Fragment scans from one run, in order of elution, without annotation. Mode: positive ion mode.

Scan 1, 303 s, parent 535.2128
masses = [177.0884, 207.0990, 283.1515, 329.1730, 337.1594, 338.1624, 369.1857, 397.1817, 461.2124, 500.2621, 535.2126];
heights = [25, 25, 7, 3, 100, 7, 3, 2, 10, 4, 68];

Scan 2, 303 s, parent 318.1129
masses = [229.0750, 236.0583, 254.0697, 272.0807, 273.0840, 275.0706, 277.0857, 278.0513, 290.0913, 295.0965, 296.0995, 313.1075, 318.1136];
heights = [2, 4, 13, 100, 6, 3, 6, 3, 28, 27, 2, 3, 3];

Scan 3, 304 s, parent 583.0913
masses = [177.0883, 220.0945, 226.9514, 287.0702, 315.0652, 316.0695, 386.9935, 388.0030, 392.0661, 401.9819, 403.9971, 405.0056, 422.0107, 423.0162, 439.0143, 444.0287, 448.1289, 453.0074, 465.9999, 467.0089, 471.0156, 481.0245, 485.0234, 486.9754, 488.0184, 508.0134, 509.0192, 510.0220, 526.0211, 527.0295, 528.0338, 541.2979, 543.0383, 554.0863, 565.0800, 583.0922];
heights = [1, 1, 1, 2, 30, 4, 2, 2, 1, 1, 4, 3, 1, 2, 2, 1, 1, 3, 1, 1, 1, 1, 1, 5, 3, 2, 26, 4, 4, 8, 1, 1, 8, 1, 1, 100];

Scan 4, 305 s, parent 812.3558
masses = [307.0140, 335.0033, 336.0040, 345.0165, 374.0560, 378.0501, 378.1352, 390.0697, 391.0708, 392.0667, 393.0693, 419.0900, 419.1774, 434.1131, 446.1332, 448.1291, 449.1324, 450.1333, 516.1667, 550.2265, 579.2274, 597.2385, 598.2420, 615.2486, 616.2480];
heights = [4, 3, 13, 4, 4, 2, 2, 3, 8, 88, 16, 2, 2, 3, 3, 100, 21, 2, 2, 2, 5, 31, 7, 11, 3];

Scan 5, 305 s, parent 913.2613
masses = [334.9951, 336.0039, 345.0164, 350.0557, 374.0556, 392.0663, 393.0692, 394.0710, 419.1762, 447.1216, 448.1288, 449.1320, 450.1334, 521.0663, 537.0623, 539.0773, 674.1440, 675.1466, 698.1439, 700.1588, 716.1554, 717.1583];
heights = [2, 14, 5, 3, 4, 98, 15, 2, 4, 7, 100, 20, 4, 4, 3, 6, 11, 2, 3, 2, 55, 14];

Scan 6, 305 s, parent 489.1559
masses = [278.9823, 334.9956, 336.0037, 345.0163, 350.0555, 374.0558, 391.0582, 392.0662, 393.0690, 419.0896, 448.1287, 449.1318];
heights = [3, 3, 21, 10, 4, 6, 3, 100, 12, 2, 82, 12];

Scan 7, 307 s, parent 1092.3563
masses = [278.9821, 334.9952, 336.0036, 345.0163, 350.0554, 374.0557, 392.0661, 393.0688, 448.1285, 449.1316];
heights = [2, 2, 17, 7, 3, 5, 93, 9, 100, 12];

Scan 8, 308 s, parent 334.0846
masses = [158.9739, 176.9845, 213.9797, 252.0308, 265.9986, 270.0423, 271.0452, 273.0545, 287.0715, 288.0528, 289.0535, 291.0652, 292.9866, 293.0581, 293.9933, 294.0609, 304.0728, 305.0791, 311.0687, 315.0652, 316.0693, 334.0812];
heights = [8, 4, 3, 7, 3, 62, 5, 4, 3, 60, 7, 3, 5, 100, 8, 9, 5, 5, 19, 6, 3, 62];

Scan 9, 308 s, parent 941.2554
masses = [336.0039, 345.0166, 350.0558, 374.0559, 392.0664, 393.0691, 448.1289, 449.1320];
heights = [13, 5, 2, 4, 85, 10, 100, 14];

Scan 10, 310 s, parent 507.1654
masses = [69.0700, 81.0700, 83.0855, 95.0855, 97.0647, 107.0856, 113.0962, 121.1013, 123.1168, 135.0804, 156.1022, 168.1020, 177.0889, 198.1127, 219.1015, 269.1023, 278.9815, 296.0675, 334.9952, 336.0041, 345.0164, 350.0547, 374.0558, 375.1984, 391.0578, 392.0664, 393.0696, 446.2721, 448.1290, 449.1320, 453.2589, 464.2835, 471.2703, 488.2842, 489.1542, 489.2814];
heights = [2, 3, 3, 5, 3, 3, 2, 3, 5, 2, 2, 3, 3, 4, 3, 4, 3, 2, 3, 16, 8, 3, 4, 6, 4, 100, 10, 8, 90, 11, 3, 9, 5, 8, 3, 6];

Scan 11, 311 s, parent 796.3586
masses = [307.0138, 335.0013, 336.0039, 345.0163, 374.0561, 391.0705, 392.0665, 393.0693, 448.1289, 449.1321, 581.2422];
heights = [3, 2, 12, 5, 4, 7, 87, 11, 100, 15, 4];

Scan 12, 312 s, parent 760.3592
masses = [184.0736, 319.0997, 330.1286, 336.0038, 345.0160, 348.1380, 374.0561, 392.0665, 393.0695, 448.1292, 449.1321, 481.1532, 545.2443, 546.2477, 714.1594];
heights = [3, 3, 2, 11, 4, 7, 3, 79, 12, 100, 18, 3, 13, 3, 3];

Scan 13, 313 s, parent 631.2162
masses = [163.0730, 177.0882, 207.0987, 278.9830, 334.9969, 336.0045, 336.0417, 345.0163, 350.0569, 360.0402, 374.0562, 378.0508, 379.0538, 392.0666, 393.0687, 432.1229, 433.1232, 434.1134, 435.1160, 448.1292, 449.1323];
heights = [2, 2, 2, 2, 4, 13, 3, 8, 2, 4, 3, 82, 7, 56, 5, 3, 5, 100, 11, 49, 5];

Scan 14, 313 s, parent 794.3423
masses = [109.1012, 145.1014, 188.1561, 241.1228, 270.0424, 307.0136, 308.0163, 310.1921, 334.0746, 335.0086, 336.0048, 345.0171, 362.0682, 363.0757, 374.0585, 381.0846, 390.0717, 391.0712, 392.0677, 393.0698, 409.0818, 419.1749, 432.0977, 433.0992, 439.1808, 446.1339, 448.1290, 449.1320, 492.1457, 510.1570, 528.1702, 561.2164, 579.2277, 580.2305, 597.2384, 598.2408];
heights = [3, 4, 6, 4, 3, 42, 4, 2, 2, 27, 15, 4, 3, 12, 3, 2, 10, 100, 99, 11, 8, 4, 16, 3, 5, 9, 86, 15, 4, 5, 3, 3, 64, 16, 20, 5];

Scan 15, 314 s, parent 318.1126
masses = [229.0747, 234.0767, 236.0579, 252.0869, 254.0696, 272.0807, 273.0842, 275.0702, 277.0860, 278.0511, 290.0912, 295.0965, 296.0990, 313.1070, 318.1140];
heights = [3, 2, 4, 4, 12, 100, 6, 2, 6, 3, 27, 26, 2, 3, 4];

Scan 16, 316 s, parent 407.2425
masses = [69.0700, 81.0699, 93.0699, 95.0492, 95.0856, 105.0699, 107.0855, 109.1012, 119.0856, 121.1012, 123.0441, 133.1012, 135.1169, 141.0547, 145.1012, 147.1169, 154.0497, 159.1168, 177.0905, 187.1481, 189.1638, 201.0911, 203.1068, 210.1129, 213.1274, 221.1164, 241.1224, 249.1853, 251.2005, 293.1898, 311.2005, 329.2111, 347.2213, 371.2218, 389.2336, 407.2476];
heights = [14, 31, 13, 19, 30, 19, 28, 53, 34, 24, 43, 26, 14, 21, 19, 25, 11, 14, 12, 16, 32, 12, 10, 13, 12, 16, 12, 20, 11, 17, 37, 62, 21, 40, 47, 100];

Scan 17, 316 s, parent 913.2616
masses = [334.9952, 336.0040, 345.0163, 350.0552, 374.0564, 392.0664, 393.0691, 419.1261, 419.1762, 447.1219, 448.1289, 449.1322, 521.0665, 537.0618, 539.0778, 674.1442, 675.1481, 698.1447, 700.1581, 716.1553, 717.1580];
heights = [2, 16, 6, 2, 5, 100, 14, 2, 5, 7, 100, 17, 4, 3, 7, 13, 3, 4, 3, 60, 14];

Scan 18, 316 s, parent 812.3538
masses = [307.0134, 321.0659, 335.0034, 336.0039, 345.0166, 349.0599, 363.0760, 374.0571, 391.0708, 392.0665, 393.0692, 404.1172, 448.1289, 449.1320, 597.2387];
heights = [3, 2, 2, 12, 5, 2, 2, 3, 8, 87, 10, 3, 100, 15, 3];

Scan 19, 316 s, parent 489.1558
masses = [278.9823, 334.9954, 336.0038, 345.0164, 350.0555, 374.0558, 391.0587, 392.0662, 393.0691, 448.1287, 449.1318];
heights = [3, 3, 19, 8, 4, 6, 3, 100, 13, 80, 13];

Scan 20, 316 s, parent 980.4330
masses = [253.1952, 269.1900, 270.1975, 326.0682, 336.0036, 345.0165, 353.0916, 355.2625, 374.0558, 392.0664, 393.0695, 448.1289, 449.1322, 605.2795, 606.2850, 636.2974, 661.3046, 679.3152, 680.3187, 783.3256];
heights = [2, 2, 3, 4, 11, 4, 2, 2, 3, 82, 9, 100, 13, 11, 2, 7, 3, 26, 6, 3];

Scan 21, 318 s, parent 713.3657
masses = [177.0884, 207.0989, 261.1071, 293.1332, 337.1594, 338.1620, 369.1854, 381.1860, 392.0672, 413.2117, 651.3292, 652.3315, 683.3548, 684.3561];
heights = [9, 11, 7, 3, 33, 3, 14, 2, 2, 11, 100, 19, 12, 2];

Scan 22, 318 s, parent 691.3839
masses = [163.0727, 177.0884, 178.0923, 207.0990, 208.1024, 237.1095, 239.1252, 253.1409, 269.1357, 283.1515, 284.1541, 301.1618, 313.1627, 315.1767, 329.1935, 359.2033, 377.2141, 392.0670, 507.0814, 597.3226, 691.3887];
heights = [19, 86, 3, 100, 5, 4, 13, 11, 9, 47, 4, 11, 2, 2, 3, 3, 7, 2, 2, 7, 3];

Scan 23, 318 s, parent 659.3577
masses = [163.0726, 177.0883, 178.0923, 207.0989, 208.1021, 237.1093, 239.1251, 253.1408, 269.1357, 283.1513, 284.1542, 301.1618, 329.1934, 359.2037, 377.2143, 392.0673, 406.0823, 448.1286, 462.1457, 597.3223];
heights = [18, 94, 3, 100, 4, 2, 10, 10, 12, 48, 3, 10, 3, 2, 4, 3, 4, 3, 5, 3];

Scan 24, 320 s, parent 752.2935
masses = [336.0034, 392.0664, 393.0689, 405.1626, 448.1290, 449.1326, 526.1890, 540.1680, 554.1838, 555.1909, 556.1939];
heights = [3, 19, 2, 2, 18, 3, 4, 3, 17, 100, 19];

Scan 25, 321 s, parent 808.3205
masses = [121.1014, 228.0598, 230.0754, 243.1376, 270.0418, 275.0731, 288.0532, 307.0136, 335.0090, 336.0043, 351.0764, 352.1115, 363.0748, 383.1833, 385.1981, 390.0738, 391.0715, 392.0668, 393.0698, 396.1011, 397.1069, 405.0858, 413.2220, 414.1117, 415.1177, 419.1748, 432.0972, 446.1342, 448.1290, 449.1320, 461.1471, 461.1956, 471.1743, 593.2057, 611.2172, 612.2196];
heights = [10, 5, 4, 5, 4, 4, 4, 18, 11, 11, 4, 5, 6, 9, 4, 7, 37, 95, 15, 21, 4, 5, 7, 9, 4, 6, 7, 7, 86, 19, 4, 4, 5, 9, 100, 24];

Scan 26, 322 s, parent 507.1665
masses = [69.0700, 81.0700, 85.0648, 95.0855, 99.0805, 113.0596, 123.1169, 139.1118, 198.1128, 278.9824, 281.2261, 334.9948, 336.0039, 345.0168, 350.0552, 374.0562, 391.0570, 392.0665, 393.0693, 438.2721, 448.1291, 449.1323, 453.2572, 489.2869];
heights = [3, 3, 3, 3, 4, 2, 3, 2, 2, 3, 3, 3, 17, 7, 3, 5, 2, 100, 9, 2, 85, 10, 2, 2];

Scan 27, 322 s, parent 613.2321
masses = [230.0752, 272.0495, 274.0649, 276.0805, 277.0872, 288.0811, 290.0599, 292.0752, 294.0913, 302.0595, 307.0136, 308.0165, 308.0704, 334.0737, 335.0085, 336.0110, 352.1122, 362.0680, 363.0762, 364.0813, 370.1227, 380.1113, 391.0711, 392.0765, 393.0833, 398.1172, 399.1201, 409.0820, 416.1279, 417.1322, 432.0975, 455.1747, 473.1859, 474.1894, 595.2216, 613.2324];
heights = [3, 5, 12, 19, 4, 3, 4, 3, 11, 4, 74, 7, 3, 6, 40, 4, 10, 4, 18, 4, 5, 5, 100, 25, 4, 35, 5, 5, 54, 11, 10, 5, 33, 5, 4, 81];

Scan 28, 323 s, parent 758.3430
masses = [55.9347, 184.0737, 212.9716, 230.9821, 248.0503, 270.0427, 288.0527, 293.0577, 318.1268, 328.1095, 334.0077, 336.0042, 345.0179, 346.0744, 346.1227, 347.1271, 364.1346, 366.0844, 374.0572, 385.1981, 387.1485, 390.0713, 391.0721, 392.0665, 393.0695, 417.1573, 428.1587, 446.1336, 447.1344, 448.1295, 449.1324, 462.1559, 543.2284, 544.2314, 561.2424, 562.2473];
heights = [5, 2, 4, 3, 4, 6, 8, 3, 3, 4, 4, 16, 6, 7, 36, 6, 5, 5, 5, 4, 3, 41, 10, 100, 13, 4, 3, 44, 37, 88, 16, 3, 67, 15, 11, 3];

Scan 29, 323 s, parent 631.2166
masses = [242.0753, 244.0909, 278.9832, 290.0958, 303.0655, 308.1070, 331.1232, 334.0861, 334.9972, 336.0045, 336.0413, 345.0171, 360.0399, 374.0548, 378.0508, 379.0543, 391.0658, 392.0666, 393.0693, 405.0760, 434.1131, 435.1161, 448.1292, 449.1334, 603.1456, 614.1278];
heights = [2, 2, 2, 4, 8, 5, 2, 2, 3, 12, 3, 8, 4, 2, 80, 7, 2, 54, 7, 2, 100, 12, 50, 6, 3, 2];

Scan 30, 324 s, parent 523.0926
masses = [328.0013, 343.9954, 345.0053, 346.0128, 362.0082, 363.0150, 397.0250, 402.0399, 411.0146, 412.0203, 424.0115, 425.0187, 428.0188, 438.0268, 439.0354, 452.0440, 466.0216, 467.0298, 468.0327, 494.0539, 523.0927];
heights = [1, 1, 4, 4, 12, 4, 4, 2, 7, 1, 3, 2, 4, 1, 2, 1, 5, 54, 7, 2, 100];

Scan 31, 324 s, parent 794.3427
masses = [187.1485, 188.1561, 258.0708, 270.0434, 307.0138, 308.0166, 334.0368, 334.0745, 335.0087, 336.0074, 362.0686, 363.0761, 375.0742, 381.0862, 382.1237, 391.0713, 392.0706, 393.0741, 400.1339, 409.0818, 432.0979, 439.1814, 448.1291, 449.1329, 457.1924, 467.0306, 523.0930, 561.2164, 562.2198, 579.2278, 580.2323, 597.0659, 597.2386, 598.0559, 598.2411];
heights = [5, 2, 2, 3, 45, 4, 2, 3, 29, 5, 3, 14, 2, 2, 3, 100, 38, 4, 3, 9, 11, 3, 21, 4, 5, 5, 12, 8, 2, 26, 7, 3, 84, 99, 19];

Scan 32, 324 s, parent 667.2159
masses = [163.0240, 336.0039, 345.0168, 374.0561, 392.0665, 393.0692, 448.1290, 449.1321, 470.1106, 667.2160];
heights = [15, 14, 5, 4, 95, 9, 100, 13, 2, 12];

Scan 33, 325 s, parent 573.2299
masses = [151.0728, 163.0727, 165.0884, 166.0929, 177.0885, 195.0990, 196.1025, 207.0984, 239.1250, 241.1405, 255.0653, 271.0602, 271.1512, 272.0625, 283.0593, 285.0761, 287.0699, 315.0583, 315.0914, 316.0727, 357.0398, 375.0493, 435.1414, 465.1517, 466.1542, 469.2914, 485.3248, 509.1772, 529.3135, 541.2045];
heights = [2, 36, 100, 3, 4, 59, 2, 2, 6, 5, 9, 57, 3, 5, 2, 6, 7, 2, 17, 2, 3, 3, 10, 75, 10, 4, 2, 5, 8, 10];

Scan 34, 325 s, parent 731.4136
masses = [163.0366, 229.1565, 245.1513, 246.1547, 369.2036, 370.2071, 385.1985, 386.2020, 419.1753];
heights = [14, 16, 24, 2, 63, 9, 100, 13, 3];

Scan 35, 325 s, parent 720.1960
masses = [362.0082, 392.0664, 411.0143, 428.0192, 448.1292, 466.0223, 467.0297, 468.0326, 523.0927, 524.0956];
heights = [4, 6, 3, 2, 5, 4, 39, 6, 100, 19];

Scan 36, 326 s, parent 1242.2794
masses = [391.0710, 467.0294, 523.0924, 524.0952, 597.0621, 598.0551, 599.0582];
heights = [3, 7, 16, 2, 2, 100, 16];

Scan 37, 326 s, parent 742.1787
masses = [265.0471, 294.0499, 295.0533, 337.1599, 362.0085, 367.1698, 466.0240, 467.0298, 468.0324, 471.1194, 523.0928, 524.0958, 681.3404, 742.1788];
heights = [3, 100, 10, 2, 2, 2, 3, 27, 4, 3, 99, 19, 2, 2];

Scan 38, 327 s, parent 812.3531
masses = [241.1224, 270.0424, 288.0532, 307.0137, 325.0607, 335.0036, 336.0041, 337.0606, 345.0161, 347.0811, 374.0602, 375.0760, 376.0834, 377.0917, 379.0716, 386.0682, 388.1203, 391.0710, 392.0676, 393.0855, 394.0905, 404.0780, 419.0980, 422.0896, 423.0925, 429.0869, 447.0967, 448.1297, 449.1320, 465.1079, 466.1112, 482.1621, 528.1682, 529.1715, 597.2385, 615.2487];
heights = [3, 7, 5, 3, 23, 3, 13, 4, 5, 5, 5, 12, 23, 2, 3, 5, 5, 8, 100, 22, 2, 4, 3, 83, 9, 5, 27, 94, 14, 83, 11, 9, 17, 3, 9, 5];

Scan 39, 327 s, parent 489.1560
masses = [278.9822, 334.9955, 336.0037, 345.0164, 350.0555, 374.0557, 391.0583, 392.0662, 393.0690, 419.0899, 448.1287, 449.1317];
heights = [3, 3, 21, 9, 4, 6, 2, 100, 11, 2, 82, 12];

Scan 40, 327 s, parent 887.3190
masses = [241.1223, 270.0425, 288.0530, 325.0605, 347.0813, 362.0078, 375.0755, 376.0831, 378.0031, 379.0709, 386.0683, 388.1198, 391.0707, 392.0753, 393.0865, 400.0235, 404.0786, 422.0895, 423.0926, 429.0866, 432.0135, 447.0971, 448.1340, 465.1077, 466.0287, 466.1109, 467.0297, 468.0372, 482.1627, 522.0523, 523.0925, 524.0954, 528.1681, 540.0711, 597.2386, 615.2473];
heights = [2, 4, 3, 14, 3, 4, 7, 15, 5, 3, 3, 3, 5, 17, 13, 6, 3, 52, 7, 3, 6, 18, 8, 44, 5, 7, 35, 6, 7, 3, 100, 19, 11, 8, 6, 3];

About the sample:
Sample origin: Alternaria
Instrument: Q Exactive
Study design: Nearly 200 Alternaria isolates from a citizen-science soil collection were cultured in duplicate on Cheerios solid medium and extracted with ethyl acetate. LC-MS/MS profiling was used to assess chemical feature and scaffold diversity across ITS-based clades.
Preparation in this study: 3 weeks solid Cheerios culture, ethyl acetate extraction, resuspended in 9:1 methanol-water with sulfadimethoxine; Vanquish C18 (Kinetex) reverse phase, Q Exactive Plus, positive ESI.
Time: 3 weeks
Material: fungal culture extract
Extract: ethyl acetate
Method: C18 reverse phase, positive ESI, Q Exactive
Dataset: Chemical and Genetic Fungal Diversity
